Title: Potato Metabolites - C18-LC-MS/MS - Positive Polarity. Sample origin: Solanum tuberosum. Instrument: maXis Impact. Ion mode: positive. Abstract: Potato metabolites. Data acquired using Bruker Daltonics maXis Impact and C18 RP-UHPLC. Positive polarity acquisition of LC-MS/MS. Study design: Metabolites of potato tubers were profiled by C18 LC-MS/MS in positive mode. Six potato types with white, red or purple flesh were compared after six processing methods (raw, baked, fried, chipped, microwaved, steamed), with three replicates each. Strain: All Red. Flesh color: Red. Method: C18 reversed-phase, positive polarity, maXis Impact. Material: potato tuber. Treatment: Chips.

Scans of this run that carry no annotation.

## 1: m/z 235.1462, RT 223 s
91.0551|13%
111.0433|4%
119.0499|51%
122.0796|4%
125.1087|5%
135.0914|4%
146.0587|4%
147.0456|100%
148.0504|8%
148.0717|4%
149.0723|5%
158.0737|4%
160.0992|6%
161.0725|4%
163.1240|6%
175.0877|4%
175.1232|3%
235.1437|6%

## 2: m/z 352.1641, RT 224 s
95.0624|44%
121.0762|59%
145.0806|53%
149.1099|79%
161.1093|77%
163.0888|41%
173.1056|43%
187.0875|41%
189.0284|43%
191.0820|44%
191.1194|84%
207.1136|75%
227.1391|47%
260.1391|49%
333.1466|46%
334.1736|51%
350.1716|100%
350.1998|54%

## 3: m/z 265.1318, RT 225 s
91.0540|45%
94.0656|44%
118.0649|56%
119.0725|76%
120.0445|41%
132.0818|96%
133.0771|57%
134.0964|100%
135.0940|89%
136.0788|40%
146.0860|63%
147.0932|52%
159.0914|92%
160.0681|86%
161.1102|43%
162.0922|61%
201.1391|48%
247.1063|55%

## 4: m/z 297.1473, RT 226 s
122.0859|60%
147.0923|86%
148.1121|61%
151.0870|73%
151.1258|88%
175.0904|61%
175.1224|74%
177.1394|100%
192.1026|81%
195.1530|96%
203.1176|84%
207.1134|62%
209.1272|77%
219.1139|88%
220.0949|61%
237.1624|88%
279.1325|98%
297.1446|71%

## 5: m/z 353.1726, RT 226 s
127.0395|19%
149.1083|31%
161.1088|20%
162.0563|19%
173.1075|43%
189.1052|17%
191.1196|43%
192.0662|21%
207.1150|29%
223.1057|15%
235.1112|17%
263.1396|33%
293.1492|16%
333.1530|19%
335.1641|17%
351.1656|20%
351.1917|24%
353.1740|100%

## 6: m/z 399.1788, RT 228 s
111.0446|45%
130.0499|43%
136.0746|41%
145.0775|39%
147.0452|100%
163.0392|47%
174.0961|36%
187.0871|36%
210.0886|38%
233.1352|40%
272.1071|44%
285.1290|44%
361.1429|43%
363.1614|36%
379.1935|36%
381.1695|75%
397.2018|55%
399.1808|79%

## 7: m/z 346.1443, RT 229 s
111.0445|100%
121.0816|29%
146.0717|80%
174.0666|40%
176.0825|70%
187.0876|33%
196.0797|30%
200.0836|60%
201.1050|34%
240.1164|39%
246.0835|35%
268.1114|47%
327.1408|29%
328.1290|43%
329.1238|32%
330.1435|33%
331.1725|28%
346.1435|40%

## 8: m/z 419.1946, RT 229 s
86.0666|32%
163.0408|35%
209.0937|36%
222.1168|36%
234.1139|34%
238.1196|35%
244.0998|37%
256.1409|34%
273.1255|35%
291.1379|31%
293.1478|36%
302.1569|39%
310.1650|32%
316.1557|42%
375.2093|55%
417.1809|53%
417.2139|46%
419.1970|100%

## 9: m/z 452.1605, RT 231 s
111.0484|67%
114.1047|61%
139.0407|84%
152.0702|54%
175.0877|56%
178.0883|65%
192.1047|73%
240.0932|55%
247.1141|53%
288.1280|67%
331.1271|53%
365.1755|58%
380.1743|60%
396.1658|63%
433.2026|53%
436.1856|59%
449.1973|71%
450.1935|100%

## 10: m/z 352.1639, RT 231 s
132.0815|67%
146.0612|45%
148.0760|100%
159.0913|45%
160.0764|43%
161.1095|56%
163.1198|44%
188.0753|47%
189.1055|45%
191.0856|49%
192.1038|55%
207.1156|52%
208.0979|41%
225.1228|46%
292.1221|41%
307.0914|70%
335.1634|89%
350.1805|47%

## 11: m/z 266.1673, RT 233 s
84.0819|3%
105.0344|2%
112.1137|15%
123.0460|100%
124.0484|8%
129.1403|4%
137.0608|4%
165.0568|8%
222.1157|26%
223.1190|4%

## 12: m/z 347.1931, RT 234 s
98.0983|8%
112.1133|13%
123.0461|100%
129.1392|7%
161.1089|10%
165.0564|20%
188.0924|6%
195.0983|6%
197.0707|6%
221.1268|6%
222.1155|98%
223.1170|17%
236.1312|6%
290.1552|9%
293.1885|10%
329.1187|7%
345.1501|10%
345.1910|7%

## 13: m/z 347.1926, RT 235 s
123.0452|36%
161.1090|19%
163.1261|14%
165.0578|8%
193.1001|6%
204.1162|6%
205.0992|6%
221.1289|7%
222.1160|31%
223.1198|6%
230.0935|6%
244.1461|10%
256.1095|5%
287.1539|28%
290.1533|100%
291.1558|10%
332.1690|6%
347.1942|6%

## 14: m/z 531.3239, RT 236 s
163.0401|9%
178.0928|8%
197.0910|10%
199.1135|9%
216.1138|8%
222.1152|100%
222.1713|11%
223.1177|20%
293.1880|90%
294.1910|21%
301.1192|9%
446.1580|10%
513.2490|8%
516.2442|8%
529.2285|14%
529.2676|18%
529.2982|12%
531.3233|27%

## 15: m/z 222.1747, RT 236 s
121.0773|34%
122.0845|23%
123.0888|3%
133.0767|5%
135.0939|3%
139.0884|8%
148.1000|3%
161.1100|3%
163.1250|100%
164.1279|8%
165.1382|2%

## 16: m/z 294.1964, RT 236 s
119.0504|25%
147.0460|100%
147.0937|18%
148.0494|16%
173.1089|14%
175.1262|18%
176.1316|14%
187.1252|33%
189.1411|63%
204.1286|24%
205.1358|15%
217.1365|77%
218.1384|16%
229.1443|10%
235.1475|72%
236.1494|10%
259.1614|10%
294.1944|13%

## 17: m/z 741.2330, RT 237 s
271.0634|100%
272.0671|17%
433.1181|10%
434.1273|2%
579.1771|14%
580.1801|3%
581.1871|3%
739.3093|2%
741.2316|6%

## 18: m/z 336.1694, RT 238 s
123.0445|55%
134.0614|88%
134.0937|43%
149.1086|42%
179.0855|72%
189.1046|44%
191.1216|48%
193.1353|48%
205.1002|75%
209.1273|42%
213.1031|44%
222.1165|53%
231.1143|57%
233.1278|51%
276.1373|51%
277.1240|58%
318.1844|100%
334.1844|49%

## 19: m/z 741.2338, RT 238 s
271.0637|100%
272.0670|18%
273.0677|3%
433.1197|13%
434.1243|3%
579.1768|14%
580.1802|7%
741.2347|7%

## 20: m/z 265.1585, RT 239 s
89.0402|8%
112.1128|4%
117.0347|38%
118.0392|4%
123.0448|9%
134.0380|5%
135.0460|10%
145.0307|100%
146.0341|7%
149.0616|18%
163.0420|17%
165.0576|3%
177.0573|80%
178.0620|7%
189.1424|3%
205.1341|3%
207.1527|5%
222.1159|9%

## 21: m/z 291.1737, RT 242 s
118.0649|37%
120.0819|54%
127.0387|45%
132.0826|38%
133.0783|53%
145.0788|57%
147.0482|35%
161.0734|94%
161.1058|44%
163.0893|56%
187.0887|44%
189.1062|46%
205.0997|36%
207.1150|50%
217.1012|66%
229.0989|70%
237.1259|39%
291.1719|100%

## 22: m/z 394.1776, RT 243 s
110.0629|39%
119.0510|43%
148.0772|39%
160.0781|47%
173.0722|47%
177.1034|59%
178.0904|43%
189.1062|40%
209.0967|48%
229.1001|44%
247.1074|40%
292.1674|59%
301.1232|49%
315.1351|48%
317.1536|61%
335.1302|53%
376.1663|44%
392.1931|100%

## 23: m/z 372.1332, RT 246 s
117.0340|4%
135.0453|12%
145.0303|14%
163.0412|100%
164.0438|7%

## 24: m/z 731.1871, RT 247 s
145.0307|2%
163.0407|37%
164.0446|15%
165.0450|3%
179.0321|2%
215.0554|3%
331.0799|2%
355.1024|3%
356.1091|2%
357.1126|3%
374.0768|5%
377.0888|100%
378.0920|20%
379.0955|4%
380.1764|3%
585.1185|3%

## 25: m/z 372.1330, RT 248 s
111.0470|3%
117.0343|4%
135.0449|8%
145.0305|17%
146.0339|2%
163.0411|100%
164.0432|10%
214.0886|2%
226.0869|2%
288.1315|2%

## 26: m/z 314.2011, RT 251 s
96.0815|7%
107.0610|4%
123.1072|4%
136.1139|30%
137.1174|5%
146.0644|7%
150.1291|8%
152.1460|74%
153.1501|8%
163.0424|8%
180.1043|3%
224.1674|37%
225.1707|6%
234.1173|6%
254.1776|9%
268.1933|4%
285.1589|8%
314.2004|100%

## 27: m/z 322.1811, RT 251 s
108.0472|60%
144.0829|100%
161.1091|60%
173.1074|55%
174.0933|95%
175.0885|98%
176.0726|97%
177.0598|57%
187.0864|57%
189.1068|63%
193.1711|72%
201.1039|56%
216.1062|69%
235.1108|67%
277.1555|65%
278.1520|57%
298.1512|60%
320.1997|87%

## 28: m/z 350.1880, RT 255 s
98.0613|23%
132.0823|30%
134.0974|10%
148.0769|10%
160.0785|26%
162.0943|10%
163.0535|12%
177.1061|9%
189.0714|9%
203.0831|13%
205.1005|23%
245.1306|9%
263.1470|10%
290.1546|44%
291.1392|100%
292.1428|16%
293.1180|19%
350.1871|35%

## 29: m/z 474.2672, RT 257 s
123.0459|9%
165.0580|11%
222.1169|100%
223.1196|13%
236.1323|9%
293.1907|3%
310.2171|2%
456.2556|2%
457.2407|3%
474.2680|48%

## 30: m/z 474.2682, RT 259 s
123.0458|13%
147.0464|2%
165.0578|15%
166.0600|2%
222.1169|100%
223.1195|13%
236.1327|9%
293.1911|3%
310.2184|3%
457.2423|3%
474.2669|33%

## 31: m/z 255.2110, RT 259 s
94.0677|5%
123.0933|18%
124.1015|19%
125.1060|5%
137.1091|9%
139.0879|5%
148.1031|5%
150.1206|4%
151.1266|6%
163.1253|31%
166.1121|6%
179.1576|13%
181.1366|100%
182.1387|8%
199.1467|20%
219.1896|8%
237.2006|32%
255.2116|88%

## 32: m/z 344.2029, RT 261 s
107.0518|14%
108.0507|17%
122.0609|13%
122.0976|16%
127.0389|19%
162.0549|13%
165.0597|13%
165.1045|22%
178.1196|14%
180.1092|19%
185.0729|14%
193.1066|13%
196.1749|15%
217.1009|17%
222.1156|22%
269.1396|16%
342.1799|17%
344.2001|100%

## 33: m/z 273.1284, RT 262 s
103.0537|21%
119.0484|24%
123.0497|24%
160.1009|20%
165.0974|20%
182.0950|20%
184.0851|24%
186.1025|23%
187.0925|21%
201.1043|18%
209.1106|100%
210.1077|32%
215.0868|19%
215.1462|20%
219.1167|29%
230.1712|23%
255.1144|44%
271.1616|21%

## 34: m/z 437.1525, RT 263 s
111.0459|37%
114.1043|39%
127.0395|52%
139.0416|84%
147.0449|100%
149.0626|64%
161.0743|39%
163.0392|34%
165.0578|34%
237.0952|36%
273.1620|35%
275.0987|42%
280.1107|36%
293.1080|39%
293.1407|46%
333.1753|37%
377.1798|40%
435.2206|80%

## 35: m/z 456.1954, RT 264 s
97.0333|8%
111.0471|7%
119.0506|10%
130.0683|7%
146.0832|22%
147.0471|100%
148.0505|12%
163.0918|7%
176.0745|7%
178.0915|7%
211.0833|7%
234.1129|7%
256.1196|7%
282.1355|9%
293.1060|14%
344.1641|7%
453.1937|7%
453.2248|8%

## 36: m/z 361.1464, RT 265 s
127.0399|57%
161.0783|53%
162.0992|56%
175.0898|80%
179.1220|67%
180.1039|60%
190.0841|59%
198.1293|65%
200.0993|57%
229.0982|59%
271.1110|71%
273.1342|56%
275.1371|66%
281.1917|66%
285.1613|73%
345.1880|73%
359.1795|69%
359.2207|100%

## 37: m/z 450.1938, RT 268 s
107.0490|4%
127.0417|3%
149.0258|24%
150.0290|2%
153.0207|3%
202.0906|3%
205.0942|2%
215.0739|42%
216.0760|5%
243.0692|100%
244.0726|13%
271.0648|45%
272.0679|8%
289.0741|3%
448.2127|2%

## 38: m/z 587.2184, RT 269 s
86.0606|14%
147.0465|100%
148.0534|16%
152.0696|13%
167.0804|13%
211.0743|57%
212.0789|16%
259.0957|42%
260.0938|13%
270.1196|16%
273.1161|13%
293.1061|38%
294.1122|22%
339.1861|15%
354.1447|13%
567.2428|13%
584.2733|13%
585.2665|25%

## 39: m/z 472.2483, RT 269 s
86.0624|18%
123.0452|22%
130.0546|29%
163.0418|41%
163.0986|19%
165.0582|29%
166.0946|20%
189.1079|22%
203.1221|19%
222.1166|100%
223.1149|25%
262.1100|19%
313.1427|22%
432.2160|21%
456.2224|23%
469.2581|22%
470.2380|25%
472.2544|59%

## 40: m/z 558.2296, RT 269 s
98.0604|16%
111.0460|24%
147.0463|100%
151.0931|13%
162.0926|11%
163.0414|11%
182.0858|12%
230.1056|32%
248.1174|58%
250.1068|16%
261.1268|12%
266.1272|16%
293.1065|31%
377.1718|12%
473.1905|11%
525.2435|11%
555.2950|16%
556.2609|19%

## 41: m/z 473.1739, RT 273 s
111.0452|12%
119.0494|8%
147.0458|100%
148.0471|11%
149.0498|9%
149.1066|9%
173.0970|7%
194.0812|6%
204.1036|8%
286.1183|8%
287.1371|7%
293.1058|24%
302.1577|6%
343.1664|7%
354.1817|6%
452.1917|7%
471.2027|9%
471.2455|10%

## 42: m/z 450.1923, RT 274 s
120.0821|19%
134.0979|70%
148.1149|100%
149.0256|19%
160.0800|23%
162.0940|24%
174.0934|23%
202.0881|25%
216.1068|19%
325.1627|34%
327.1369|53%
328.1423|25%
339.1395|19%
351.1395|22%
355.1334|50%
369.1477|30%
379.1325|23%
448.2124|21%

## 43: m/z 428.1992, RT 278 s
137.0770|32%
149.0746|30%
165.0685|23%
172.0809|27%
189.1058|31%
198.0948|42%
219.1158|24%
226.0913|68%
235.1093|22%
243.1181|27%
263.1069|78%
269.1258|26%
341.1578|26%
368.1678|29%
369.1484|31%
383.2354|25%
426.2121|28%
428.1983|100%

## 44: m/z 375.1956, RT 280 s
127.0401|17%
158.0995|23%
163.1247|100%
170.0983|20%
186.0938|32%
222.1295|17%
224.1437|19%
234.1316|17%
247.1447|23%
250.1660|18%
252.1430|24%
255.1148|25%
285.1636|21%
312.1663|29%
315.1749|42%
357.1802|27%
373.1824|27%
375.1967|33%

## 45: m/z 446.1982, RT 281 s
111.0427|4%
127.0400|4%
133.0777|4%
135.0454|7%
145.0301|11%
163.0412|100%
164.0448|12%
176.0687|4%
192.0701|3%
206.1300|5%
207.1167|12%
231.1162|5%
234.1178|8%
249.1246|4%
274.1457|4%
369.1467|5%
443.2386|4%
446.1975|5%

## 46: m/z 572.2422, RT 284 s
111.0424|12%
147.0469|100%
148.1143|13%
199.0880|13%
216.1217|21%
217.1061|14%
244.1211|19%
293.1056|22%
344.1974|12%
378.1557|14%
383.1724|13%
405.1998|13%
492.2465|13%
556.1933|16%
558.2557|15%
570.2438|17%
570.2889|23%
572.2391|16%

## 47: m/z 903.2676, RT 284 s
147.0463|3%
194.1557|2%
271.0635|100%
272.0690|21%
273.0749|3%
287.0585|4%
293.1025|4%
307.1385|2%
433.1176|16%
434.1203|3%
624.2194|3%
741.2084|18%
742.2135|10%
743.2177|4%
854.5005|2%
900.5035|6%
901.4996|6%
903.2626|11%

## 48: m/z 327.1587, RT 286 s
108.0459|9%
136.0416|10%
150.0570|15%
166.0519|9%
178.1253|31%
194.1203|15%
220.1353|10%
222.1152|76%
224.1299|27%
232.0971|8%
234.1136|9%
237.1254|8%
249.1264|18%
250.1105|100%
251.1149|11%
264.1265|26%
274.1101|35%
292.1209|31%

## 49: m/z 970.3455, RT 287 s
147.0455|17%
228.1051|6%
229.1086|2%
293.1055|23%
294.1087|4%
311.0958|3%
336.1272|16%
337.1256|5%
354.1374|100%
355.1408|23%
356.1417|4%
498.1809|5%
516.1915|34%
517.1934|9%
518.1960|3%
808.2899|7%
809.2945|3%
970.3438|13%

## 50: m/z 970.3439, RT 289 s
147.0460|18%
228.1039|6%
293.1055|19%
294.1072|5%
336.1249|19%
337.1252|4%
354.1373|100%
355.1410|21%
356.1404|3%
498.1789|10%
499.1798|3%
516.1904|25%
517.1928|8%
646.2315|2%
678.2452|3%
808.2886|6%
809.2916|3%
970.3420|26%

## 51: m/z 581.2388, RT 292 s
127.0384|17%
147.0443|100%
148.0550|10%
164.0724|11%
190.0908|9%
194.1292|11%
209.0903|10%
211.1104|10%
222.1128|11%
271.0634|18%
289.1396|22%
293.1046|16%
349.1420|11%
370.1425|10%
427.1631|9%
507.2155|9%
579.2764|13%
579.2989|17%

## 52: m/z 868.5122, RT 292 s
147.0474|4%
241.1401|3%
267.1298|3%
271.0597|10%
289.1643|3%
293.1018|3%
415.1092|6%
416.1055|3%
500.2418|3%
520.1729|3%
581.2087|3%
582.2474|4%
582.2830|3%
607.2155|3%
842.3204|3%
866.3630|4%
866.4980|3%
868.5085|100%

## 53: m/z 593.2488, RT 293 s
119.0526|19%
147.0452|67%
194.0862|19%
215.0902|18%
269.1534|22%
271.0621|24%
275.1413|19%
301.1515|22%
356.1685|18%
365.1903|19%
385.2056|18%
386.1963|17%
415.2145|20%
429.2027|19%
471.2256|29%
502.1864|18%
573.2781|17%
591.2579|100%

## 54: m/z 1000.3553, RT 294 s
147.0438|29%
177.0540|30%
258.1151|23%
271.0591|78%
275.0917|21%
293.1069|25%
323.1154|33%
336.1272|21%
354.1383|79%
355.1384|49%
384.1461|100%
385.1512|50%
516.1906|36%
529.1927|25%
838.3054|20%
997.3624|19%
998.3270|19%
1000.3497|92%

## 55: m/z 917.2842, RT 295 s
147.0437|17%
252.0742|7%
271.0625|100%
272.0638|28%
289.0757|6%
293.1042|6%
301.0700|40%
302.0769|12%
383.1692|6%
433.1147|22%
434.1219|5%
671.3132|7%
725.2119|6%
755.2224|22%
756.2268|12%
899.3563|6%
915.3763|7%
917.2729|13%

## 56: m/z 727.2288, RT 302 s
110.0899|19%
121.0264|21%
147.0452|81%
148.0525|30%
176.0771|23%
183.0717|21%
238.0659|22%
271.0598|100%
272.0654|24%
283.0601|19%
293.1020|45%
384.1336|18%
479.1959|19%
588.2074|21%
669.2965|18%
724.3406|20%
725.2816|36%
725.3480|28%

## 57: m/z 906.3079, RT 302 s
111.0437|4%
121.0288|38%
147.0447|73%
148.0484|8%
173.0603|5%
213.0928|8%
231.1024|5%
271.0620|52%
272.0664|9%
289.0726|100%
290.0751|22%
293.1035|73%
294.1074|14%
313.0707|7%
331.0809|6%
381.0996|6%
433.1143|12%
725.2075|12%

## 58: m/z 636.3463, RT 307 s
135.0407|25%
163.0384|30%
166.1240|31%
177.0602|25%
219.1493|27%
222.1131|100%
223.1169|36%
253.1006|28%
271.0603|26%
293.1871|33%
294.1938|29%
350.1580|27%
363.1911|25%
385.1375|25%
419.1985|25%
457.2834|49%
634.2565|26%
634.2933|34%

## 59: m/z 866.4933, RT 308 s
147.0406|3%
271.0591|3%
293.1006|3%
409.1819|1%
433.1107|1%
445.7038|1%
475.1819|1%
490.2088|1%
524.2012|1%
553.2084|1%
589.3017|1%
725.1991|1%
846.3403|1%
850.2928|1%
858.4366|1%
863.3621|1%
864.3888|1%
866.4921|100%

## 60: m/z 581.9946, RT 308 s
84.0786|33%
129.1024|100%
130.0491|43%
147.0434|48%
147.0773|49%
185.1669|52%
195.1116|30%
201.1228|58%
207.1109|34%
226.1203|33%
298.1398|31%
326.1748|36%
358.1732|48%
376.7354|46%
502.3000|41%
570.3268|72%
571.3265|32%
579.2715|35%
